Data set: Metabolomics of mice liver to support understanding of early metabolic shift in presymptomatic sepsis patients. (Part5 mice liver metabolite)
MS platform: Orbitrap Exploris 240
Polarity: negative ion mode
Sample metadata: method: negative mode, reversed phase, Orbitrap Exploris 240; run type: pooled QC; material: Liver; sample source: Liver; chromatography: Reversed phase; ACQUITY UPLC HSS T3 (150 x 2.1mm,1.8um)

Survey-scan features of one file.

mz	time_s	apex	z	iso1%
194.082	483	9.3e4	-	-
101.981	483	6.4e4	-	-
243.160	483	1.8e5	-	-
219.951	483	5.5e4	-	-
204.897	483	4.0e4	-	-
102.934	484	6.6e4	-	-
536.805	484	5.8e4	-	-
190.933	484	3.9e4	-	-
435.206	485	6.9e4	-	-
410.865	485	4.4e4	-	-
601.323	485	1.1e5	-	-
223.902	485	7.0e4	-	-
487.994	485	5.2e4	-	-
446.161	485	4.5e4	-	-
186.904	486	9.5e4	-	-
121.905	486	5.1e4	-	-
241.914	486	3.8e4	-	-
390.044	487	2.3e5	-	-
380.015	487	2.2e5	-	-
334.010	487	1.4e5	-	-
344.038	487	1.3e5	-	-
227.165	487	1.2e5	-	-
346.054	487	1.0e5	-	-
336.025	487	7.8e4	-	-
688.752	487	7.5e4	-	-
376.065	487	4.5e4	-	-
394.085	487	5.3e4	-	-
476.776	488	1.7e5	-	-
411.305	488	9.1e4	-	-
318.872	489	4.2e4	-	-
473.836	490	8.2e4	-	-
223.900	490	7.0e4	-	-
622.761	490	5.8e4	-	-
358.841	490	4.0e4	-	-
208.852	490	3.6e4	-	-
328.827	491	1.4e5	-	-
378.918	491	1.1e5	-	-
314.848	491	3.8e4	-	-
586.818	491	5.6e4	-	-
489.825	491	4.6e4	-	-
498.785	491	3.6e4	-	-
484.789	492	7.4e4	-	-
622.707	492	6.1e4	-	-
204.018	492	6.0e4	-	-
295.137	492	5.0e4	-	-
541.824	492	4.5e4	-	-
556.817	492	4.3e4	-	-
147.942	492	4.1e4	-	-
756.740	492	4.0e4	-	-
748.723	492	3.8e4	-	-
117.000	492	3.6e4	-	-
219.950	493	5.9e4	-	-
271.929	494	6.6e4	-	-
238.858	494	4.8e4	-	-
171.879	494	4.0e4	-	-
256.921	494	3.6e4	-	-
486.786	495	3.9e4	-	-
690.750	495	3.9e4	-	-
143.932	495	3.8e4	-	-
464.803	496	4.6e4	-	-
283.856	496	3.6e4	-	-
470.979	497	1.9e5	1	36
456.006	497	1.3e5	-	-
206.855	497	9.3e4	-	-
210.867	497	8.6e4	-	-
183.848	497	2.7e5	-	-
349.836	497	2.2e5	-	-
185.845	497	1.6e5	-	-
462.878	497	1.3e5	-	-
151.884	497	8.7e4	-	-
172.894	497	8.3e4	-	-
452.923	497	5.6e4	-	-
660.824	497	5.0e4	-	-
325.907	497	4.6e4	-	-
744.784	497	4.3e4	-	-
270.971	497	4.0e4	-	-
534.804	498	1.5e5	-	-
524.849	498	1.1e5	-	-
676.797	498	9.3e4	-	-
362.941	498	6.2e4	-	-
534.781	498	4.5e4	-	-
582.881	498	4.3e4	-	-
112.988	499	4.0e4	-	-
456.861	499	1.5e5	-	-
601.762	500	5.5e4	-	-
608.735	500	3.6e4	-	-
102.934	501	7.7e4	-	-
446.906	501	6.4e4	-	-
508.874	501	4.8e4	-	-
327.906	501	4.2e4	-	-
162.893	502	7.6e4	-	-
453.786	502	5.7e4	-	-
294.880	502	4.6e4	-	-
216.883	503	9.6e4	-	-
250.884	503	5.1e4	-	-
171.886	503	3.9e4	-	-
205.883	503	3.9e4	-	-
573.789	503	3.6e4	-	-
470.838	504	7.5e4	-	-
222.901	504	4.1e4	-	-
576.862	504	4.0e4	-	-
195.874	505	1.2e5	-	-
325.833	505	6.9e4	-	-
437.221	505	6.8e4	-	-
219.950	505	6.5e4	-	-
524.775	505	4.3e4	-	-
203.886	505	2.1e5	-	-
156.895	505	4.4e4	-	-
328.213	506	2.0e5	-	-
233.861	506	7.6e4	-	-
286.051	506	6.8e4	-	-
102.934	506	6.2e4	-	-
141.913	506	4.4e4	-	-
199.900	506	4.2e4	-	-
227.902	506	4.1e4	-	-
178.978	507	1.7e5	-	-
592.836	507	9.3e4	-	-
392.894	507	4.3e4	-	-
102.957	507	3.8e4	-	-
520.910	507	3.7e4	-	-
187.861	507	1.1e5	-	-
310.931	507	1.0e5	-	-
339.807	507	7.4e4	-	-
104.929	507	3.9e4	-	-
239.903	508	7.6e4	-	-
141.868	508	4.4e4	-	-
488.829	509	5.8e4	-	-
738.767	509	4.8e4	-	-
604.792	509	4.7e4	-	-
302.912	509	4.5e4	-	-
488.091	509	4.1e4	-	-
324.881	509	5.3e4	-	-
573.789	509	4.4e4	-	-
192.890	509	3.5e4	-	-
230.843	510	9.0e4	-	-
387.286	510	8.3e4	-	-
222.950	510	5.6e4	-	-
224.909	510	5.2e4	-	-
165.933	510	4.1e4	-	-
295.881	510	3.8e4	-	-
333.136	511	2.5e5	-	-
169.925	511	1.8e5	-	-
350.125	511	1.6e5	-	-
159.897	511	1.2e5	-	-
401.123	511	1.1e5	-	-
479.066	511	6.3e4	-	-
517.968	511	4.2e4	-	-
174.926	511	3.8e4	-	-
221.842	511	3.8e4	-	-
219.863	511	1.3e5	-	-
240.872	511	1.2e5	-	-
316.801	511	8.0e4	-	-
275.906	511	7.6e4	-	-
474.781	511	4.4e4	-	-
654.805	511	4.3e4	-	-
484.834	511	4.0e4	-	-
146.966	512	9.1e4	-	-
440.886	512	7.4e4	-	-
318.798	512	5.6e4	-	-
327.831	512	5.2e4	-	-
598.779	512	4.5e4	-	-
187.889	512	4.3e4	-	-
240.855	512	4.2e4	-	-
119.033	512	4.1e4	-	-
348.839	512	3.6e4	-	-
526.851	513	5.6e4	-	-
219.845	513	5.0e4	-	-
283.856	513	4.6e4	-	-
260.917	513	4.5e4	-	-
158.939	513	4.0e4	-	-
365.140	514	1.6e5	-	-
382.131	514	6.9e4	-	-
462.890	514	5.2e4	-	-
511.071	514	5.0e4	-	-
269.877	514	3.9e4	-	-
219.951	514	7.1e4	-	-
433.128	514	6.9e4	-	-
136.902	514	5.6e4	-	-
579.058	514	4.7e4	-	-
209.919	514	4.5e4	-	-
647.046	514	4.0e4	-	-
103.920	514	3.7e4	-	-
187.842	514	3.5e4	-	-
223.901	515	7.6e4	-	-
164.836	515	6.7e4	-	-
443.083	515	6.1e4	-	-
333.864	515	3.8e4	-	-
172.909	516	6.0e4	-	-
160.893	516	5.2e4	-	-
199.887	516	4.8e4	-	-
93.909	516	4.6e4	-	-
309.153	516	4.4e4	-	-
207.931	516	3.6e4	-	-
163.978	516	3.5e4	-	-
501.116	516	3.5e4	-	-
238.875	516	2.6e5	-	-
207.837	516	2.5e5	-	-
142.914	516	2.4e5	-	-
205.840	516	2.4e5	-	-
119.908	516	1.9e5	-	-
289.934	516	1.7e5	-	-
279.905	516	1.7e5	-	-
158.908	516	1.6e5	-	-
228.846	516	1.6e5	-	-
133.907	516	1.1e5	-	-
163.847	516	1.1e5	-	-
150.877	516	1.1e5	-	-
209.834	516	1.0e5	-	-
161.850	516	9.4e4	-	-
123.878	516	9.0e4	-	-
238.937	516	8.6e4	-	-
163.897	516	8.1e4	-	-
216.864	516	7.6e4	-	-
122.894	516	6.3e4	-	-
193.857	516	6.1e4	-	-
121.905	516	5.3e4	-	-
161.894	516	5.3e4	-	-
242.887	516	5.3e4	-	-
191.860	516	4.9e4	-	-
183.856	516	4.7e4	-	-
241.914	516	4.6e4	-	-
184.856	516	4.6e4	-	-
146.884	516	3.8e4	-	-
398.887	516	3.7e4	-	-
147.947	516	3.6e4	-	-
171.879	516	3.6e4	-	-
157.899	517	2.1e5	-	-
253.919	517	1.4e5	-	-
252.916	517	1.0e5	-	-
420.841	517	9.2e4	-	-
792.690	517	9.0e4	-	-
180.905	517	8.3e4	-	-
297.827	517	7.8e4	-	-
293.885	517	7.0e4	-	-
656.715	517	5.9e4	-	-
281.902	517	5.3e4	-	-
145.923	517	5.3e4	-	-
593.796	517	5.3e4	-	-
233.155	517	5.1e4	-	-
465.787	517	4.4e4	-	-
497.849	517	4.0e4	-	-
747.692	517	3.6e4	-	-
618.764	518	2.0e5	-	-
123.902	518	1.7e5	-	-
91.912	518	1.0e5	-	-
102.934	518	7.6e4	-	-
525.808	518	5.2e4	-	-
462.889	518	4.7e4	-	-
256.867	518	3.6e4	-	-
248.904	518	2.2e5	-	-
188.888	518	4.9e4	-	-
213.873	519	6.7e4	-	-
235.858	519	5.7e4	-	-
375.843	519	5.4e4	-	-
136.984	519	3.7e4	-	-
247.902	520	7.5e4	-	-
589.761	520	5.4e4	-	-
223.900	520	8.1e4	-	-
114.918	520	7.9e4	-	-
245.887	521	6.5e4	-	-
353.849	521	5.9e4	-	-
556.764	521	4.6e4	-	-
394.817	521	3.9e4	-	-
313.239	522	2.4e5	-	-
670.780	522	7.8e4	-	-
448.132	522	6.4e4	-	-
458.161	522	6.4e4	-	-
514.893	522	5.9e4	-	-
480.811	522	4.0e4	-	-
305.860	522	4.0e4	-	-
766.694	522	3.6e4	-	-
666.841	522	3.6e4	-	-
226.892	522	1.5e5	-	-
458.862	522	4.3e4	-	-
616.768	522	3.9e4	-	-
355.849	522	3.5e4	-	-
478.777	523	5.4e4	-	-
349.867	523	5.1e4	-	-
237.873	523	4.4e4	-	-
242.944	524	1.9e5	-	-
243.890	524	1.6e5	-	-
129.867	524	1.2e5	-	-
214.867	524	1.2e5	-	-
229.874	524	8.1e4	-	-
466.816	524	7.1e4	-	-
610.809	524	5.1e4	-	-
505.801	524	4.3e4	-	-
324.908	524	3.9e4	-	-
371.901	525	8.7e4	-	-
476.830	525	7.4e4	-	-
178.904	525	4.3e4	-	-
224.909	525	3.6e4	-	-
223.902	526	9.4e4	-	-
214.926	526	3.8e4	-	-
101.941	526	2.4e5	-	-
101.934	526	1.8e5	-	-
236.929	526	1.0e5	-	-
388.155	526	6.6e4	-	-
131.952	526	6.2e4	-	-
175.961	526	4.3e4	-	-
462.889	527	1.2e5	1	22
155.897	527	4.8e4	-	-
615.268	528	2.3e5	1	35
559.176	528	1.9e5	-	-
569.207	528	1.4e5	1	58
715.199	528	1.2e5	-	-
113.989	528	1.2e5	-	-
544.204	528	8.6e4	-	-
185.947	528	7.7e4	-	-
349.903	528	4.9e4	-	-
388.890	528	3.8e4	-	-
346.863	528	3.7e4	-	-
276.874	528	3.6e4	-	-
537.176	528	2.7e5	-	-
421.226	528	2.6e5	1	18
913.586	528	2.2e5	1	50
456.304	528	1.9e5	-	-
560.183	528	1.6e5	-	-
624.216	528	1.5e5	-	-
539.172	528	1.4e5	-	-
203.087	528	1.4e5	-	-
793.136	528	1.4e5	1	35
543.257	528	1.4e5	-	-
647.206	528	1.3e5	-	-
565.239	528	1.2e5	-	-
737.497	528	1.2e5	-	-
555.196	528	1.0e5	-	-
551.197	528	1.0e5	-	-
561.231	528	1.0e5	-	-
157.931	528	9.8e4	-	-
677.238	528	9.7e4	-	-
569.306	528	9.0e4	-	-
495.267	528	8.7e4	-	-
687.194	528	8.4e4	-	-
755.180	528	8.1e4	-	-
494.228	528	7.2e4	-	-
293.178	528	6.4e4	-	-
562.180	528	5.6e4	-	-
187.098	528	5.6e4	-	-
573.218	528	5.5e4	-	-
537.251	528	5.5e4	-	-
203.074	528	5.2e4	-	-
297.925	528	4.8e4	-	-
572.147	528	4.4e4	-	-
357.910	528	4.3e4	-	-
186.934	528	4.2e4	-	-
130.984	528	4.0e4	-	-
104.929	528	3.8e4	-	-
186.114	528	3.6e4	-	-
410.299	529	2.3e5	-	-
538.166	529	2.2e5	-	-
501.202	529	2.2e5	-	-
725.148	529	2.0e5	1	36
609.251	529	1.8e5	-	-
496.284	529	1.8e5	-	-
703.166	529	1.7e5	1	33
527.275	529	1.6e5	1	45
557.197	529	1.5e5	-	-
469.264	529	1.3e5	1	28
110.976	529	1.3e5	-	-
620.223	529	1.2e5	-	-
118.993	529	1.2e5	-	-
598.240	529	1.2e5	-	-
615.194	529	1.1e5	-	-
647.132	529	9.4e4	-	-
523.289	529	8.9e4	-	-
649.132	529	8.6e4	-	-
574.225	529	7.2e4	-	-
175.942	529	6.4e4	-	-
674.153	529	6.2e4	-	-
655.166	529	6.1e4	-	-
509.236	529	6.0e4	-	-
559.201	529	5.6e4	-	-
501.275	529	5.0e4	-	-
593.274	529	4.9e4	-	-
709.180	529	4.8e4	-	-
102.828	529	4.2e4	-	-
171.947	529	4.2e4	-	-
323.169	529	4.2e4	-	-
147.939	529	4.0e4	-	-
75.009	529	3.9e4	-	-
248.922	529	3.9e4	-	-
403.953	530	1.8e5	1	28
761.198	530	1.3e5	1	44
455.187	530	1.1e5	-	-
390.906	530	1.1e5	1	36
549.201	530	9.3e4	-	-
313.164	530	8.6e4	-	-
692.204	530	8.5e4	-	-
683.256	530	8.0e4	-	-
442.166	530	5.2e4	-	-
94.917	530	4.7e4	-	-
611.156	530	4.2e4	-	-
394.152	530	1.6e5	-	-
255.929	530	1.3e5	-	-
300.920	530	1.0e5	-	-
393.250	530	9.1e4	-	-
92.920	530	9.0e4	-	-
229.937	530	8.5e4	-	-
152.978	530	7.3e4	-	-
